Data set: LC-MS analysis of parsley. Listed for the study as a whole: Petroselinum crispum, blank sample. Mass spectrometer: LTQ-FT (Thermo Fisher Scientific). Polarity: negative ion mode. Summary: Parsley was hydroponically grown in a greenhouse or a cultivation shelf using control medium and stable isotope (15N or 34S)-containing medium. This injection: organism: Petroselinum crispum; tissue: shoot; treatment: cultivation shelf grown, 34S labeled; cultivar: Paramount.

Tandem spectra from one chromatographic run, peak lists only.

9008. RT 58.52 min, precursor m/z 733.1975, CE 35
m/z 563.097:5, 567.269:6, 571.141:6, 599.386:10, 611.384:5, 633.661:10, 647.248:8, 671.674:5, 687.291:5, 688.648:11, 689.324:100, 690.402:8, 713.479:9, 715.501:11

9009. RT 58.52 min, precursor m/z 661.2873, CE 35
m/z 504.297:5, 569.370:4, 585.428:4, 601.435:5, 611.312:10, 629.333:100, 643.316:11

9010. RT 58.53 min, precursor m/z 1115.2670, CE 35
m/z 605.419:7, 657.063:4, 795.489:4, 1008.991:4, 1027.283:100, 1038.655:7, 1052.142:4, 1071.140:23, 1096.653:3

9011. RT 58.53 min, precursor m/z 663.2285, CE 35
m/z 505.203:10, 506.326:3, 570.491:4, 571.551:5, 586.370:5, 602.498:7, 612.352:15, 613.427:8, 619.342:38, 629.490:4, 630.437:100, 631.420:81, 644.416:18, 645.378:12

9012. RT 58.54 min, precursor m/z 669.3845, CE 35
m/z 461.448:13, 507.378:100

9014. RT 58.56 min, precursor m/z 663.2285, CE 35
m/z 505.372:3, 586.457:4, 602.380:5, 612.359:14, 619.407:26, 629.377:7, 630.391:100, 631.356:40, 644.296:11, 645.430:6

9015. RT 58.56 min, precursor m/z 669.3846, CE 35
m/z 461.446:13, 506.442:7, 507.424:100, 651.466:3

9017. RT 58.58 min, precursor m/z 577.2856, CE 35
m/z 269.151:31, 336.931:8, 387.223:13, 425.232:10, 453.350:4, 491.468:6, 493.271:6, 499.356:9, 531.406:100, 533.421:28, 541.434:5, 548.752:5, 559.408:32, 560.321:16

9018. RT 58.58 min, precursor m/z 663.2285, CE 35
m/z 272.153:10, 520.215:29, 547.174:11, 583.790:6, 606.709:7, 618.624:7, 619.404:12, 620.390:100, 630.461:7, 631.479:45, 632.342:33, 642.305:6, 645.469:31, 646.531:8

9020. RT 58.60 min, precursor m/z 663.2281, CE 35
m/z 506.466:5, 546.335:4, 586.408:5, 587.298:5, 602.228:9, 612.370:10, 613.279:4, 619.329:71, 627.135:4, 629.425:6, 630.377:100, 631.380:41, 644.227:9, 645.292:13

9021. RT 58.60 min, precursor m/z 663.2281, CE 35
m/z 272.180:5, 391.299:13, 425.373:5, 429.220:6, 470.070:6, 520.069:38, 602.376:6, 612.533:7, 617.494:7, 618.354:10, 620.388:100, 631.408:27, 632.464:46, 646.401:15

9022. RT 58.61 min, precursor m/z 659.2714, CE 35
m/z 583.350:38, 627.272:100

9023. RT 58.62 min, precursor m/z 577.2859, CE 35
m/z 238.880:11, 256.289:12, 269.130:39, 310.981:18, 412.257:18, 429.414:15, 439.878:9, 491.301:10, 505.701:12, 517.398:16, 531.440:100, 533.475:70, 559.314:12, 562.536:14

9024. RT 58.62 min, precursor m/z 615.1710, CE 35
m/z 307.083:6, 308.147:4, 326.194:4, 428.340:12, 452.226:7, 469.170:6, 470.174:18, 471.318:42, 472.216:100, 473.274:36, 513.272:4, 514.251:14, 515.252:9, 554.339:12

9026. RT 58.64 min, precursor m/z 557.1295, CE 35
m/z 349.221:4, 393.280:4, 471.279:3, 513.166:100

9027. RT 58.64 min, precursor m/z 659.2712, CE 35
m/z 583.420:40, 627.287:100

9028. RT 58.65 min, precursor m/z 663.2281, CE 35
m/z 272.067:4, 501.280:5, 520.211:30, 548.413:6, 568.347:4, 578.026:9, 614.245:6, 619.709:12, 620.364:100, 627.967:4, 631.352:36, 632.406:14, 646.265:32, 647.104:5

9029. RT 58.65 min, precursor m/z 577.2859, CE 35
m/z 183.104:7, 269.206:37, 299.191:10, 355.659:7, 373.185:8, 429.386:18, 442.423:8, 479.115:17, 510.784:13, 517.373:16, 531.408:100, 533.313:31, 559.007:14, 559.655:20

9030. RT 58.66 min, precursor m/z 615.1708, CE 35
m/z 307.140:8, 308.233:6, 349.231:3, 427.283:5, 428.227:10, 452.216:7, 469.310:5, 470.282:15, 471.251:30, 472.210:100, 473.224:19, 513.283:4, 514.212:15, 554.210:11

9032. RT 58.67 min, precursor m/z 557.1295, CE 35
m/z 349.180:3, 513.201:100

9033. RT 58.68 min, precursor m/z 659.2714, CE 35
m/z 583.436:41, 627.308:100

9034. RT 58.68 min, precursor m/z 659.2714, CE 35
m/z 583.582:10, 584.373:38, 627.470:27, 628.319:100

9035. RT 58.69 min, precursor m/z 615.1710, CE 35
m/z 307.198:6, 308.144:7, 325.158:4, 427.168:5, 428.245:14, 452.226:5, 469.219:6, 470.227:21, 471.191:32, 472.220:100, 473.188:26, 514.218:15, 515.225:7, 554.159:12

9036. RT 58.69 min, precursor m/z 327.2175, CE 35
m/z 155.033:3, 171.081:100, 201.116:21, 209.155:5, 211.224:16, 213.077:4, 221.175:10, 229.144:37, 239.126:14, 247.293:7, 273.189:5, 291.223:56, 309.254:30

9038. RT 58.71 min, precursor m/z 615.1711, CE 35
m/z 307.190:10, 325.286:5, 349.113:6, 427.262:14, 451.273:6, 469.212:18, 471.159:100, 513.211:15, 553.279:9

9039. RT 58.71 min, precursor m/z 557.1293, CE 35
m/z 393.233:4, 513.194:100

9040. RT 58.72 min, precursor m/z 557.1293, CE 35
m/z 393.178:4, 472.234:4, 513.463:39, 514.202:100, 535.622:3

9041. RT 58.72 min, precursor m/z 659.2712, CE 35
m/z 583.557:11, 584.384:36, 627.482:33, 628.303:100

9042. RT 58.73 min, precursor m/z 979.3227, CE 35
m/z 562.556:28, 588.423:28, 635.552:32, 676.405:74, 746.418:20, 757.313:15, 911.319:18, 919.306:46, 933.429:37, 935.318:57, 943.547:63, 947.345:18, 957.429:47, 961.565:100

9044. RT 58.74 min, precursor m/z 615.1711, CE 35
m/z 307.130:13, 325.123:7, 349.215:7, 389.191:4, 427.239:16, 451.212:5, 469.188:19, 471.166:100, 509.307:3, 513.245:18, 553.309:10
